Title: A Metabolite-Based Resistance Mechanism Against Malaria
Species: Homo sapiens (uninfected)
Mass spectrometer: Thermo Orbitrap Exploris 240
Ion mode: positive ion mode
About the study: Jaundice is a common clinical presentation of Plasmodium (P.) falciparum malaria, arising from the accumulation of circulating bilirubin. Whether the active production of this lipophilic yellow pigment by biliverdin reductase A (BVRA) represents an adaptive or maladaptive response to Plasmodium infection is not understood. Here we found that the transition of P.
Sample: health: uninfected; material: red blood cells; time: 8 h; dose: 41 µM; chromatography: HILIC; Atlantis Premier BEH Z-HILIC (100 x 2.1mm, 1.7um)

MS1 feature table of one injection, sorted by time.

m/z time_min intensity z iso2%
303.8833 9.83 2.1e5 - -
492.8159 9.83 1.1e5 - -
375.3212 9.83 1.1e5 - -
194.1173 9.84 4.0e5 - -
182.1650 9.84 1.9e5 - -
230.0786 9.84 9.2e4 - -
113.1072 9.87 4.8e5 - -
146.1650 9.89 6.0e5 - -
115.1228 9.89 4.3e5 - -
203.2228 9.89 2.8e5 - -
76.0392 9.89 2.7e5 - -
129.1021 9.89 2.1e5 - -
368.2194 9.89 8.4e4 - -
103.1228 9.89 8.0e4 - -
114.0660 9.91 5.5e5 - -
116.1068 9.91 1.1e5 - -
117.1384 9.91 1.1e5 - -
198.1283 9.91 1.0e5 - -
69.0446 9.91 8.1e4 - -
118.0861 9.92 4.8e5 - -
88.0755 9.92 2.3e5 - -
185.0319 9.92 1.0e5 - -
470.8111 9.92 9.5e4 - -
303.8834 9.92 7.7e4 - -
417.2217 9.94 7.0e4 - -
154.1337 9.95 4.6e5 1 -
162.1123 9.95 1.6e5 - -
256.1752 9.95 1.5e5 1 -
395.2397 9.95 7.7e4 - -
139.1189 9.95 6.6e4 - -
346.0566 9.97 1.6e5 - -
472.2396 9.97 8.6e4 - -
262.1283 9.97 7.4e4 - -
359.0910 9.98 1.7e5 - -
337.1091 9.98 1.5e5 - -
198.1295 9.98 1.5e5 - -
233.0783 9.98 7.4e4 - -
95.0602 9.98 7.1e4 - -
539.0974 9.98 7.0e4 - -
380.1901 9.98 6.9e4 - -
371.0468 10.00 2.0e5 - -
385.1748 10.00 1.9e5 1 -
349.0649 10.00 1.4e5 - -
331.0921 10.00 1.0e5 - -
293.0840 10.00 8.1e4 - -
306.9392 10.00 6.7e4 - -
84.0442 10.01 6.0e5 1 -
101.0708 10.01 2.1e5 - -
315.1272 10.01 2.1e5 1 -
148.0733 10.01 2.0e5 - -
151.0476 10.01 1.7e5 - -
492.1257 10.01 1.6e5 1 -
252.1439 10.01 1.4e5 - -
514.1076 10.01 1.4e5 - -
495.1339 10.01 1.3e5 - -
270.1922 10.01 9.7e4 - -
290.9653 10.01 7.8e4 - -
373.0422 10.01 7.7e4 - -
293.1453 10.01 7.6e4 - -
166.0860 10.01 7.3e4 - -
682.1582 10.01 6.5e4 - -
225.1265 10.03 3.3e5 - -
247.1085 10.03 2.9e5 - -
152.0316 10.03 1.6e5 - -
503.1736 10.03 1.3e5 - -
477.1612 10.03 1.2e5 - -
210.1962 10.03 9.3e4 - -
153.0657 10.03 9.0e4 - -
167.0215 10.03 8.8e4 - -
244.0224 10.03 8.1e4 - -
191.1136 10.03 7.1e4 - -
89.1072 10.03 6.5e4 - -
263.0824 10.04 6.2e5 - -
207.0140 10.04 2.4e5 - -
252.0930 10.04 8.8e4 - -
499.1430 10.04 7.5e4 - -
277.1045 10.04 7.0e4 - -
115.1228 10.06 3.6e5 - -
375.0654 10.06 7.4e4 - -
527.1418 10.06 6.8e4 - -
114.0660 10.07 5.1e5 - -
245.9931 10.07 2.3e5 - -
167.0126 10.07 2.2e5 - -
494.8111 10.07 2.0e5 - -
102.1275 10.09 2.8e5 - -
417.2216 10.09 8.3e4 - -
184.9853 10.14 5.0e5 - -
88.0755 10.14 2.3e5 - -
167.0126 10.15 2.8e5 - -
130.1588 10.17 3.1e5 - -
231.9775 10.18 1.1e5 - -
191.1388 10.20 1.6e5 - -
192.9983 10.20 1.4e5 - -
177.0244 10.21 3.1e5 1 -
90.0911 10.21 1.2e5 - -
118.0861 10.23 4.8e5 - -
167.0126 10.23 2.8e5 - -
87.0551 10.23 1.9e5 - -
318.0253 10.23 9.3e4 - -
343.0156 10.23 6.6e4 - -
284.1062 10.24 1.3e5 - -
303.0609 10.24 7.2e4 - -
198.1295 10.24 7.1e4 - -
494.8111 10.26 4.8e5 - -
470.8110 10.26 1.9e5 - -
303.8834 10.26 1.6e5 - -
60.0443 10.26 1.3e5 - -
86.0962 10.26 1.0e5 - -
291.0145 10.26 7.4e4 - -
204.9665 10.26 6.6e4 - -
263.0823 10.28 4.3e5 - -
83.0602 10.28 2.1e5 - -
247.1084 10.28 1.7e5 - -
221.1087 10.28 1.3e5 - -
110.0568 10.28 1.3e5 - -
194.1173 10.29 4.4e5 - -
184.1805 10.29 2.6e5 - -
143.1541 10.29 1.3e5 1 -
146.1650 10.31 5.9e5 - -
182.1649 10.35 1.9e5 - -
113.1072 10.37 4.8e5 - -
115.1228 10.37 4.6e5 - -
139.1228 10.37 3.2e5 - -
167.1540 10.37 1.7e5 - -
100.1119 10.40 1.7e5 - -
74.0977 10.40 1.2e5 - -
132.1017 10.41 3.5e5 - -
157.1333 10.41 1.0e5 - -
118.1224 10.43 6.6e4 - -
195.1545 10.44 9.1e4 - -
114.0660 10.48 4.1e5 - -
114.0911 10.48 1.4e5 - -
156.1493 10.49 1.0e5 - -
535.8374 10.49 9.1e4 - -
186.9807 10.51 2.2e5 - -
64.0156 10.52 1.8e5 - -
144.1381 10.52 7.7e4 - -
494.8111 10.55 5.1e5 1 -
303.8834 10.55 2.1e5 - -
470.8110 10.55 1.7e5 - -
511.8375 10.55 1.0e5 - -
492.8157 10.55 8.2e4 - -
512.8216 10.55 7.8e4 - -
393.3386 10.55 6.8e4 - -
158.9611 10.55 6.5e4 - -
194.1173 10.58 3.5e5 - -
159.1490 10.58 6.7e4 - -
255.1006 10.63 4.6e5 - -
230.1132 10.65 5.7e5 1 -
115.1227 10.65 4.3e5 - -
118.0860 10.65 4.0e5 - -
323.1444 10.65 3.2e5 1 -
344.0906 10.65 7.7e4 - -
274.0918 10.76 4.9e5 1 -
314.0842 10.76 1.2e5 - -
292.1023 10.77 9.8e4 1 -
494.8107 10.83 3.3e5 - -
470.8108 10.83 1.3e5 - -
492.8155 10.83 7.4e4 - -
159.0762 10.85 3.5e5 1 -
112.0867 10.86 3.0e5 1 -
348.0698 10.86 2.8e5 - -
198.0846 10.86 2.6e5 1 -
146.1650 10.86 2.3e5 - -
841.3326 10.86 9.4e4 - -
220.0665 10.86 6.7e4 - -
130.1588 10.93 2.6e5 - -
118.0860 10.96 4.7e5 - -
149.0635 10.96 3.2e5 - -
203.1499 10.96 8.8e4 - -
192.0240 10.97 2.5e5 - -
348.0245 10.99 7.4e4 - -
130.0497 11.00 5.3e5 1 -
118.0861 11.00 4.7e5 - -
194.1172 11.00 4.2e5 - -
114.0660 11.00 3.7e5 - -
84.0442 11.00 2.3e5 - -
102.0547 11.00 1.4e5 - -
263.0823 11.00 1.4e5 - -
374.3008 11.00 1.2e5 1 -
351.0328 11.00 1.2e5 - -
333.0601 11.00 1.1e5 - -
312.1161 11.00 1.1e5 - -
132.0766 11.00 9.6e4 - -
207.9979 11.00 9.5e4 - -
227.0336 11.00 8.0e4 - -
154.1336 11.00 8.0e4 - -
373.0147 11.00 7.8e4 - -
841.4438 11.02 6.8e4 - -
494.8109 11.03 2.0e5 - -
246.9770 11.03 8.1e4 - -
303.8833 11.03 7.5e4 - -
130.1588 11.07 2.6e5 - -
75.0933 11.10 7.4e4 - -
216.0628 11.11 5.7e5 1 -
238.0448 11.11 9.1e4 - -
797.1590 11.14 7.1e4 - -
494.8110 11.22 2.8e5 - -
240.1803 11.25 1.6e5 - -
369.0755 11.28 9.5e4 - -
